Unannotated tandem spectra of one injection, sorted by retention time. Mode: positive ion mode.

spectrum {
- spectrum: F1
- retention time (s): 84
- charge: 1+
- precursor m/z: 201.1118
mass | abundance
--- | ---
101.126 | 4
111.092 | 29
129.058 | 100
147.045 | 6
153.106 | 3
155.137 | 4
156.981 | 5
165.130 | 3
168.993 | 11
173.111 | 3
183.102 | 100
}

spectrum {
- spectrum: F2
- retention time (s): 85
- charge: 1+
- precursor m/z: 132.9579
mass | abundance
--- | ---
88.050 | 5
88.963 | 100
90.103 | 2
97.087 | 4
101.040 | 9
105.059 | 11
115.052 | 10
}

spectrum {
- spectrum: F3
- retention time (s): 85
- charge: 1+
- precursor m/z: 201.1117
mass | abundance
--- | ---
101.069 | 4
111.079 | 30
129.077 | 100
147.063 | 7
155.055 | 3
156.939 | 7
165.130 | 2
168.995 | 12
173.059 | 3
183.122 | 95
}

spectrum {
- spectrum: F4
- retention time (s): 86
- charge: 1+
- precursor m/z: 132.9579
mass | abundance
--- | ---
86.116 | 6
87.043 | 10
88.054 | 5
88.983 | 100
89.983 | 3
91.078 | 3
97.054 | 5
101.007 | 8
105.086 | 13
115.009 | 11
}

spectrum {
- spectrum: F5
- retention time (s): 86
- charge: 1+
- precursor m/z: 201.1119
mass | abundance
--- | ---
88.094 | 2
101.107 | 4
111.077 | 29
129.068 | 100
147.065 | 6
155.008 | 3
157.007 | 6
165.076 | 3
169.000 | 14
173.173 | 3
183.095 | 99
}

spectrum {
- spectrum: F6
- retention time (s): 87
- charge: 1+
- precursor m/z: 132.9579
mass | abundance
--- | ---
73.083 | 2
87.016 | 12
88.057 | 6
88.989 | 100
91.047 | 4
97.058 | 4
100.998 | 8
105.075 | 12
115.017 | 9
}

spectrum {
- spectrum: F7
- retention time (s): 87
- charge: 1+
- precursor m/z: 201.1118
mass | abundance
--- | ---
101.096 | 4
111.075 | 29
129.058 | 99
147.062 | 6
153.177 | 2
155.018 | 4
157.003 | 6
165.097 | 3
168.992 | 12
173.017 | 3
183.079 | 100
}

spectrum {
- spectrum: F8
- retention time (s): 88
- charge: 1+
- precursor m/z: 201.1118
mass | abundance
--- | ---
101.103 | 4
111.109 | 29
129.081 | 100
147.076 | 7
154.968 | 4
156.962 | 6
165.097 | 3
169.015 | 14
173.070 | 3
183.092 | 98
}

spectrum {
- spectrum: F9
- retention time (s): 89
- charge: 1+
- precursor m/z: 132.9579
mass | abundance
--- | ---
86.123 | 5
87.059 | 11
88.049 | 6
88.958 | 100
89.959 | 2
91.107 | 4
101.054 | 37
105.049 | 12
114.993 | 10
}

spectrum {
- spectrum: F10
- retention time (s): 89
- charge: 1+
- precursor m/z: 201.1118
mass | abundance
--- | ---
88.088 | 3
101.080 | 5
111.088 | 28
129.063 | 94
147.030 | 6
153.102 | 2
155.028 | 4
156.985 | 5
165.142 | 2
168.997 | 11
173.027 | 2
183.083 | 100
}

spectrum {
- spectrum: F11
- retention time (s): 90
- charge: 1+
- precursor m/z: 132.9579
mass | abundance
--- | ---
86.082 | 2
87.021 | 3
88.975 | 29
101.017 | 100
105.041 | 3
114.982 | 11
}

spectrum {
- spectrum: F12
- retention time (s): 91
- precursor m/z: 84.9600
mass | abundance
--- | ---
55.048 | 7
57.015 | 100
59.079 | 3
73.071 | 4
}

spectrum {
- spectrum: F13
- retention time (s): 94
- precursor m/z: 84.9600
mass | abundance
--- | ---
54.935 | 34
56.057 | 78
66.985 | 100
73.011 | 14
}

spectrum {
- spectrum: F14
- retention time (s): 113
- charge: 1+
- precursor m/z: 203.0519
mass | abundance
--- | ---
113.082 | 11
143.049 | 100
185.168 | 18
}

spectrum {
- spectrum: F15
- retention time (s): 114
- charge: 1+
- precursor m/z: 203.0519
mass | abundance
--- | ---
83.075 | 3
143.053 | 100
160.198 | 3
185.110 | 99
}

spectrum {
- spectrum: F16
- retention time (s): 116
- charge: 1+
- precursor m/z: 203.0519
mass | abundance
--- | ---
83.064 | 15
113.120 | 6
116.092 | 3
116.960 | 6
121.028 | 4
130.017 | 7
143.129 | 100
146.099 | 3
160.200 | 4
174.977 | 8
185.066 | 46
}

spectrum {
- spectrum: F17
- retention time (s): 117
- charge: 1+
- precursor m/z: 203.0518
mass | abundance
--- | ---
113.126 | 7
119.075 | 4
143.132 | 100
159.116 | 16
160.068 | 11
172.206 | 4
185.136 | 73
}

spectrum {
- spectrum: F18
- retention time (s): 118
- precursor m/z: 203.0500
mass | abundance
--- | ---
101.070 | 3
111.087 | 5
119.955 | 7
121.104 | 7
132.093 | 9
133.113 | 5
142.185 | 11
142.985 | 100
146.025 | 6
158.063 | 7
160.189 | 5
161.067 | 4
166.959 | 4
170.998 | 13
174.096 | 6
175.170 | 8
185.130 | 78
186.908 | 3
}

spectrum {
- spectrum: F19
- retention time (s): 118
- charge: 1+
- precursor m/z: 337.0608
mass | abundance
--- | ---
132.066 | 7
138.119 | 6
146.099 | 3
160.108 | 4
175.109 | 21
178.011 | 5
203.131 | 100
204.062 | 71
205.059 | 2
213.148 | 3
217.111 | 63
221.142 | 12
233.136 | 19
235.154 | 3
247.141 | 91
248.140 | 3
275.160 | 6
277.216 | 2
279.172 | 65
291.138 | 11
293.180 | 12
319.152 | 2
}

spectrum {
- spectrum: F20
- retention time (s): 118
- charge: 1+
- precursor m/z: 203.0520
mass | abundance
--- | ---
71.097 | 4
81.114 | 4
115.132 | 23
143.150 | 37
147.152 | 2
157.080 | 12
158.171 | 100
159.187 | 9
160.148 | 8
172.168 | 93
174.220 | 3
185.073 | 33
186.118 | 5
}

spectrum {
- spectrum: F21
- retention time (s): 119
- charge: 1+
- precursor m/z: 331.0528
mass | abundance
--- | ---
198.113 | 2
225.045 | 13
251.145 | 3
269.089 | 33
271.123 | 2
273.174 | 4
287.136 | 100
313.242 | 2
}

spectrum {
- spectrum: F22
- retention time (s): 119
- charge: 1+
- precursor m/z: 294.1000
mass | abundance
--- | ---
132.101 | 18
133.106 | 7
160.091 | 100
161.047 | 51
247.127 | 8
248.156 | 9
}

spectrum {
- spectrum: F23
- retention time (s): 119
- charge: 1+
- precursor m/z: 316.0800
mass | abundance
--- | ---
136.171 | 4
138.150 | 8
154.113 | 5
156.119 | 4
181.191 | 3
182.162 | 100
183.076 | 4
195.113 | 4
207.125 | 2
211.100 | 7
225.163 | 4
239.126 | 23
240.144 | 2
253.201 | 7
256.190 | 9
258.152 | 7
271.104 | 8
}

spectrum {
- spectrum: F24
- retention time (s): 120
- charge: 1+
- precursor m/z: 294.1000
mass | abundance
--- | ---
132.119 | 18
133.106 | 9
160.084 | 100
161.052 | 64
247.128 | 7
248.124 | 10
}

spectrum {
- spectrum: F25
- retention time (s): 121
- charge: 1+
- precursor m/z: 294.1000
mass | abundance
--- | ---
132.056 | 20
133.074 | 13
160.053 | 96
161.057 | 100
247.134 | 6
248.145 | 17
}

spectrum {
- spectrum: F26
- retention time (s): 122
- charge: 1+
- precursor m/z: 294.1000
mass | abundance
--- | ---
132.109 | 20
133.095 | 13
160.076 | 100
161.051 | 100
247.114 | 6
248.139 | 15
}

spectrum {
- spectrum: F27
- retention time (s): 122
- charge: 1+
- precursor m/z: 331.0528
mass | abundance
--- | ---
225.097 | 10
251.164 | 2
269.122 | 32
271.132 | 2
273.229 | 4
287.109 | 100
287.712 | 3
}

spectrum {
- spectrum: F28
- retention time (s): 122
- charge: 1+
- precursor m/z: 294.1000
mass | abundance
--- | ---
132.097 | 17
133.064 | 14
160.076 | 95
161.076 | 100
247.124 | 5
248.125 | 16
}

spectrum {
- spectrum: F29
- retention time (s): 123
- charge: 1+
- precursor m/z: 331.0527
mass | abundance
--- | ---
225.128 | 15
251.130 | 2
269.111 | 28
271.194 | 3
273.185 | 2
287.144 | 100
}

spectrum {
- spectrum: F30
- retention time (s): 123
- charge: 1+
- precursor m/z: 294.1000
mass | abundance
--- | ---
132.068 | 17
133.072 | 10
160.082 | 100
161.055 | 83
247.110 | 7
248.154 | 13
}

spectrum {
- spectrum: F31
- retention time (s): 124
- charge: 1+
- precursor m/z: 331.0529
mass | abundance
--- | ---
225.145 | 12
251.150 | 3
269.114 | 29
271.199 | 4
287.068 | 100
}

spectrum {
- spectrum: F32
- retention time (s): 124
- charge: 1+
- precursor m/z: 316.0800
mass | abundance
--- | ---
136.147 | 5
138.129 | 10
154.091 | 7
156.091 | 4
163.144 | 2
168.081 | 2
182.103 | 100
183.036 | 5
195.083 | 5
207.090 | 3
211.097 | 8
213.093 | 3
225.127 | 4
239.135 | 26
240.101 | 3
253.158 | 9
255.160 | 3
258.131 | 9
271.116 | 10
}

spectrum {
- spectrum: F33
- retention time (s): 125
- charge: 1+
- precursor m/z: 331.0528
mass | abundance
--- | ---
225.099 | 13
243.195 | 2
269.115 | 30
271.063 | 3
273.120 | 4
287.155 | 100
287.793 | 2
}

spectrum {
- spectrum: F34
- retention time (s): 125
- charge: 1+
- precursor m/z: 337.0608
mass | abundance
--- | ---
132.042 | 7
138.107 | 7
146.062 | 5
160.147 | 3
175.093 | 24
178.050 | 4
203.078 | 100
204.021 | 74
213.102 | 2
217.078 | 63
221.096 | 12
233.099 | 19
235.132 | 3
247.106 | 89
261.207 | 2
275.140 | 6
277.132 | 2
278.289 | 3
279.141 | 62
291.120 | 12
293.109 | 11
319.133 | 3
}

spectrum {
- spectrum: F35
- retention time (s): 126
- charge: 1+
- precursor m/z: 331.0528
mass | abundance
--- | ---
225.074 | 12
269.125 | 25
271.084 | 3
287.148 | 100
313.270 | 2
}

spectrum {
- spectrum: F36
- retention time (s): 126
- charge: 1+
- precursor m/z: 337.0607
mass | abundance
--- | ---
132.067 | 8
138.101 | 6
146.075 | 5
160.082 | 3
175.068 | 23
178.065 | 4
203.105 | 100
204.024 | 69
205.025 | 2
213.113 | 3
217.117 | 63
221.074 | 13
233.106 | 20
235.128 | 4
247.123 | 90
261.152 | 2
275.121 | 6
277.110 | 2
279.122 | 60
291.132 | 14
293.140 | 12
319.147 | 4
}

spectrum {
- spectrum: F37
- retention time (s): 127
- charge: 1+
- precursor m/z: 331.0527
mass | abundance
--- | ---
225.085 | 12
243.184 | 2
251.243 | 2
269.122 | 24
271.173 | 3
273.212 | 2
287.110 | 100
313.363 | 2
}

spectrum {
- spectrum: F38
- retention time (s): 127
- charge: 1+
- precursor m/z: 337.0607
mass | abundance
--- | ---
132.077 | 8
138.117 | 6
146.075 | 4
160.071 | 3
175.079 | 24
178.055 | 4
203.098 | 100
204.035 | 71
213.074 | 3
217.104 | 66
221.125 | 13
233.101 | 22
235.101 | 3
247.115 | 97
248.120 | 3
261.121 | 3
275.144 | 8
277.084 | 3
279.132 | 66
291.102 | 15
293.179 | 12
319.165 | 3
}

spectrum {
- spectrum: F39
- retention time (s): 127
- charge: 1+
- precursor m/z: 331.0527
mass | abundance
--- | ---
225.096 | 13
251.090 | 3
269.085 | 30
271.045 | 3
273.130 | 3
287.111 | 100
313.290 | 2
}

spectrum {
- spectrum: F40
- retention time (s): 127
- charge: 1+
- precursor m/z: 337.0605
mass | abundance
--- | ---
132.041 | 8
138.105 | 7
146.020 | 5
160.059 | 3
175.057 | 24
178.024 | 4
203.090 | 100
204.015 | 73
205.056 | 3
213.143 | 2
217.083 | 69
221.078 | 12
233.081 | 22
235.176 | 3
247.107 | 95
248.052 | 2
275.124 | 8
277.142 | 2
279.136 | 69
291.132 | 15
293.127 | 13
319.168 | 3
}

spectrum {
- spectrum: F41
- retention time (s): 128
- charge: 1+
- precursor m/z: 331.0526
mass | abundance
--- | ---
225.112 | 12
269.110 | 27
271.053 | 3
287.129 | 100
}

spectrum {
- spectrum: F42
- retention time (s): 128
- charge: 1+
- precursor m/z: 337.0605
mass | abundance
--- | ---
132.002 | 7
138.040 | 6
146.026 | 4
160.054 | 3
175.058 | 23
178.020 | 4
203.060 | 100
204.028 | 69
213.047 | 3
217.073 | 65
221.094 | 12
233.052 | 18
235.050 | 3
247.099 | 94
248.074 | 3
261.057 | 2
275.112 | 7
277.123 | 3
279.091 | 66
291.085 | 15
293.081 | 12
319.065 | 3
}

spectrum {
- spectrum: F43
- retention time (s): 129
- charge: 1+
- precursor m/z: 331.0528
mass | abundance
--- | ---
225.009 | 15
269.084 | 27
271.064 | 3
287.116 | 100
}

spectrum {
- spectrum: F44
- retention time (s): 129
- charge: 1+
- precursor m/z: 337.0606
mass | abundance
--- | ---
132.027 | 8
138.088 | 6
146.089 | 4
160.067 | 4
175.092 | 22
178.023 | 4
203.094 | 100
204.010 | 72
205.055 | 2
213.183 | 2
217.069 | 61
221.097 | 13
233.113 | 21
235.078 | 3
247.082 | 91
275.138 | 8
277.095 | 2
278.065 | 2
279.135 | 65
291.086 | 17
293.124 | 13
319.263 | 4
}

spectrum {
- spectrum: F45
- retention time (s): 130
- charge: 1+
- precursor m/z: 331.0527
mass | abundance
--- | ---
225.095 | 10
269.161 | 28
271.191 | 2
287.156 | 100
}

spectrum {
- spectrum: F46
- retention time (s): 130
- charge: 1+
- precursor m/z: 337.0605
mass | abundance
--- | ---
132.060 | 7
138.146 | 7
146.086 | 4
160.134 | 4
175.105 | 23
178.078 | 4
203.135 | 100
204.061 | 72
213.169 | 2
217.126 | 67
221.120 | 12
233.122 | 20
235.155 | 3
247.141 | 95
248.154 | 2
275.149 | 7
277.086 | 3
278.120 | 3
279.160 | 67
291.169 | 16
293.198 | 11
319.299 | 3
}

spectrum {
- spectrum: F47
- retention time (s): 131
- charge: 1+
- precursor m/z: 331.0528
mass | abundance
--- | ---
225.068 | 13
243.100 | 2
251.080 | 3
269.062 | 26
287.122 | 100
}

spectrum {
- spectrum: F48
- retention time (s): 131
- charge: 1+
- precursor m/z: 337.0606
mass | abundance
--- | ---
132.044 | 6
138.073 | 7
146.057 | 5
160.157 | 3
175.054 | 23
178.056 | 4
203.085 | 100
204.013 | 72
213.088 | 3
217.075 | 64
221.086 | 14
233.071 | 20
235.121 | 3
247.100 | 92
248.138 | 2
275.091 | 6
277.118 | 3
278.099 | 2
279.114 | 64
291.069 | 14
293.116 | 11
319.121 | 3
}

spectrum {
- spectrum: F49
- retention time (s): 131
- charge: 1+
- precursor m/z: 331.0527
mass | abundance
--- | ---
225.053 | 12
251.070 | 2
269.115 | 29
271.197 | 3
273.177 | 2
287.107 | 100
}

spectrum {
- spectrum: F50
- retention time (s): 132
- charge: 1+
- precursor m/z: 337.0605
mass | abundance
--- | ---
132.043 | 8
138.070 | 7
146.048 | 5
160.087 | 4
175.050 | 25
178.028 | 4
203.100 | 100
204.025 | 72
205.061 | 3
213.096 | 3
217.079 | 62
221.102 | 11
233.087 | 20
235.093 | 3
247.117 | 96
248.099 | 3
275.127 | 7
277.082 | 3
279.143 | 64
291.088 | 16
293.142 | 12
319.200 | 3
}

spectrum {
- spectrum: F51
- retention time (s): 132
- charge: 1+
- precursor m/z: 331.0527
mass | abundance
--- | ---
225.063 | 11
269.091 | 30
271.068 | 3
287.121 | 100
}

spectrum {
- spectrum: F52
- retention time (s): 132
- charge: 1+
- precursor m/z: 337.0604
mass | abundance
--- | ---
132.067 | 8
138.125 | 8
146.042 | 4
160.086 | 3
175.077 | 24
178.050 | 4
203.090 | 100
204.038 | 77
205.042 | 3
213.093 | 3
217.081 | 69
221.085 | 13
233.101 | 21
235.134 | 3
247.110 | 97
275.128 | 7
277.122 | 3
278.194 | 3
279.146 | 67
291.106 | 16
293.178 | 14
319.255 | 3
}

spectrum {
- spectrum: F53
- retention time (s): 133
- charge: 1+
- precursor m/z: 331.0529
mass | abundance
--- | ---
225.045 | 12
269.078 | 25
287.109 | 100
}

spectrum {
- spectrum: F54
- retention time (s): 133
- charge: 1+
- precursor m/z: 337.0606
mass | abundance
--- | ---
132.080 | 7
138.125 | 8
146.117 | 5
160.147 | 4
175.110 | 24
178.086 | 4
203.132 | 100
204.072 | 73
213.163 | 3
217.136 | 67
221.139 | 12
233.121 | 19
235.161 | 4
247.137 | 95
248.127 | 2
261.223 | 2
275.183 | 7
277.142 | 3
278.227 | 2
279.175 | 68
291.139 | 16
293.188 | 12
}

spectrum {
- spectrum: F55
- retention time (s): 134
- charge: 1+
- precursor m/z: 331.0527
mass | abundance
--- | ---
225.079 | 12
269.089 | 32
271.126 | 2
287.128 | 100
}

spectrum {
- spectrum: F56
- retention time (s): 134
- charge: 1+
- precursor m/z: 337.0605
mass | abundance
--- | ---
132.021 | 8
138.062 | 7
146.041 | 5
160.073 | 3
175.081 | 23
178.008 | 4
203.076 | 100
204.000 | 69
205.090 | 2
213.115 | 2
217.073 | 63
221.100 | 12
233.073 | 20
235.105 | 3
247.101 | 96
275.106 | 7
277.170 | 3
278.135 | 3
279.117 | 63
279.939 | 3
291.094 | 17
293.105 | 13
}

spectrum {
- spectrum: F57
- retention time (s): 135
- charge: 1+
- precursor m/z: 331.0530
mass | abundance
--- | ---
225.063 | 11
269.132 | 27
271.057 | 3
287.130 | 100
}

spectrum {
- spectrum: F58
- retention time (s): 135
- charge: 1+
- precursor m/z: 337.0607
mass | abundance
--- | ---
132.036 | 7
138.096 | 6
146.040 | 5
160.047 | 3
175.066 | 22
178.140 | 4
189.049 | 3
203.041 | 100
203.998 | 71
213.091 | 3
217.053 | 65
221.051 | 12
233.109 | 18
235.090 | 3
247.092 | 89
248.135 | 2
275.133 | 7
277.139 | 3
279.116 | 64
291.111 | 15
293.136 | 12
319.107 | 3
}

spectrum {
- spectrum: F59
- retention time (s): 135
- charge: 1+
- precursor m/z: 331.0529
mass | abundance
--- | ---
225.088 | 11
269.118 | 26
271.129 | 3
287.143 | 100
}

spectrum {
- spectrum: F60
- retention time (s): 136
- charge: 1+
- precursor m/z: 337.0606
mass | abundance
--- | ---
132.100 | 7
138.095 | 6
146.168 | 4
160.176 | 4
175.088 | 23
178.049 | 3
189.094 | 3
203.120 | 100
204.059 | 71
213.173 | 3
217.080 | 67
221.111 | 14
233.102 | 22
235.143 | 4
247.129 | 94
248.053 | 2
275.138 | 7
277.107 | 3
279.156 | 68
291.120 | 18
293.178 | 13
319.136 | 3
}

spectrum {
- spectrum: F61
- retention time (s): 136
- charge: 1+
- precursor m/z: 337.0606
mass | abundance
--- | ---
132.041 | 8
138.106 | 7
146.059 | 5
160.167 | 3
175.086 | 23
178.038 | 4
203.101 | 100
204.045 | 74
205.060 | 2
213.099 | 3
217.100 | 68
221.118 | 11
233.093 | 21
235.118 | 4
247.120 | 96
248.097 | 4
275.157 | 6
277.132 | 3
279.116 | 65
291.138 | 16
293.174 | 12
319.149 | 3
}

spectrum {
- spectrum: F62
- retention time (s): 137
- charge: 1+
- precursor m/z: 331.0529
mass | abundance
--- | ---
225.066 | 14
269.116 | 29
271.081 | 4
287.124 | 100
}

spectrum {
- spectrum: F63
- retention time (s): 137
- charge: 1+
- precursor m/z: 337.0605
mass | abundance
--- | ---
132.043 | 9
138.076 | 7
146.037 | 4
160.065 | 4
175.066 | 24
178.060 | 5
203.069 | 100
204.008 | 73
205.124 | 3
217.044 | 67
221.112 | 13
233.070 | 19
235.199 | 3
247.099 | 95
248.090 | 4
261.112 | 3
275.108 | 7
278.135 | 2
279.109 | 62
291.078 | 16
293.107 | 12
319.175 | 3
}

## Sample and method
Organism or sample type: Homo sapiens
Acquired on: LTQ Orbitrap Velos (Thermo Scientific)
Run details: material: maternal plasma
Project: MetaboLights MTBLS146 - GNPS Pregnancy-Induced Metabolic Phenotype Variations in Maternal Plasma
